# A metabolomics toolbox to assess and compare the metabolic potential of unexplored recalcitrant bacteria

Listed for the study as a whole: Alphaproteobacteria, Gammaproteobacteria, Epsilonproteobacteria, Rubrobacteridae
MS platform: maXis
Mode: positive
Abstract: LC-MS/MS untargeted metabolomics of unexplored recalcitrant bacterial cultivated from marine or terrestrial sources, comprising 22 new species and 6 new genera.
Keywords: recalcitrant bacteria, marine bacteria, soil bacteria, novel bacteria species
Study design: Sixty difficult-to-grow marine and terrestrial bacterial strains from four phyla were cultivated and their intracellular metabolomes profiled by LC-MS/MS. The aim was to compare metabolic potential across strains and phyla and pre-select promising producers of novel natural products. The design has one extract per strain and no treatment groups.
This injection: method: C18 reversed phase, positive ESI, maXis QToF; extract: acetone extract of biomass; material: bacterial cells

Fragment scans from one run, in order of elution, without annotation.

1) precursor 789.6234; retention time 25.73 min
789.534 2
789.623 100

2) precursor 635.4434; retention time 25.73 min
69.070 1
81.070 1
309.280 9
310.284 2
635.443 100

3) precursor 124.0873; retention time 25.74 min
62.929 9
64.927 11
83.061 4
122.097 7
124.087 100

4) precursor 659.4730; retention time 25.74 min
69.070 5
81.070 3
83.086 4
309.280 100
310.284 25
657.456 42
657.958 38

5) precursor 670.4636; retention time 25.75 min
309.280 1
670.464 100

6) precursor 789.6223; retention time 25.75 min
670.965 1
789.623 100

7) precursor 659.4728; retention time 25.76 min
69.070 4
81.070 3
83.086 4
95.086 3
309.280 100
310.283 23
657.456 45
657.958 43

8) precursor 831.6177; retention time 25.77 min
829.582 1
830.078 2
831.618 100

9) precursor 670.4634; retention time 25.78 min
309.280 1
670.463 100

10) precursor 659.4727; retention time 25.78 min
69.070 4
83.086 4
95.086 3
309.280 100
310.284 23
657.457 53
657.958 50

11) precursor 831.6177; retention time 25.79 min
463.252 1
829.576 1
830.080 1
831.618 100

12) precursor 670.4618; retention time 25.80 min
309.280 1
670.464 100

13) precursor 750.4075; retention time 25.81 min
147.117 8
173.133 4
175.112 5
191.143 7
219.094 25
271.077 3
281.072 4
299.027 9
301.025 3
315.058 4
317.037 3
331.147 14
431.121 4
471.151 13
472.156 5
473.151 6
709.381 100
710.385 45
711.381 49
712.383 17

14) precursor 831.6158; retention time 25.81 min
463.255 1
829.577 3
830.078 3
831.618 100

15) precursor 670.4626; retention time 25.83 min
309.280 1
670.464 100

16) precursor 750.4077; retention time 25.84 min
147.117 8
173.133 4
175.112 5
191.144 8
219.094 24
253.066 3
271.076 3
281.072 4
299.026 9
301.025 3
315.058 5
331.146 14
409.230 3
431.120 4
471.152 14
472.155 4
473.150 6
709.381 100
710.384 46
711.380 50
712.383 15

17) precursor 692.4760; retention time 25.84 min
309.279 1
310.283 1
657.455 18
657.957 15
658.459 6
658.959 2
659.458 1
690.002 1
692.477 100

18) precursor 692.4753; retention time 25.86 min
309.280 1
657.456 10
657.957 7
658.458 3
658.959 1
690.002 1
692.477 100

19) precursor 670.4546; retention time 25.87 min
309.279 1
670.464 100

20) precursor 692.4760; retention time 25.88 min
309.280 1
657.456 3
657.958 2
658.460 1
692.477 100

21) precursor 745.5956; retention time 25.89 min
657.456 2
657.958 2
679.466 1
679.971 1
692.477 21
692.979 17
693.480 7
693.981 2
709.381 2
743.495 1
743.747 2
743.997 2
745.596 100

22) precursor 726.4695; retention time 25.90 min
657.457 4
657.960 3
692.477 100
692.979 79
693.481 34
693.982 10
694.483 3

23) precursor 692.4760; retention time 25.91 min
309.280 2
657.455 1
692.477 100

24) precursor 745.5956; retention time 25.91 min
679.469 2
679.971 1
692.477 20
692.979 15
693.479 7
693.983 2
694.482 1
709.382 1
743.496 1
743.747 1
743.997 2
745.596 100

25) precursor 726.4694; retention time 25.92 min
692.477 100
692.979 85
693.480 35
693.982 11

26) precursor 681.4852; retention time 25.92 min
69.070 5
81.070 3
83.086 4
95.086 4
309.280 100
310.283 22
679.469 69
679.970 66

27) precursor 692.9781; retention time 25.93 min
309.280 1
692.979 100

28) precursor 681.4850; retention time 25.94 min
69.070 3
83.086 3
95.086 3
309.280 100
310.284 23
679.469 63
679.971 59

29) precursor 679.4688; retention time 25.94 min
69.070 3
81.070 3
83.086 3
95.086 4
309.280 91
310.283 18
679.469 100

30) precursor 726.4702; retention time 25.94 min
692.477 100
692.979 82
693.480 36
693.982 11
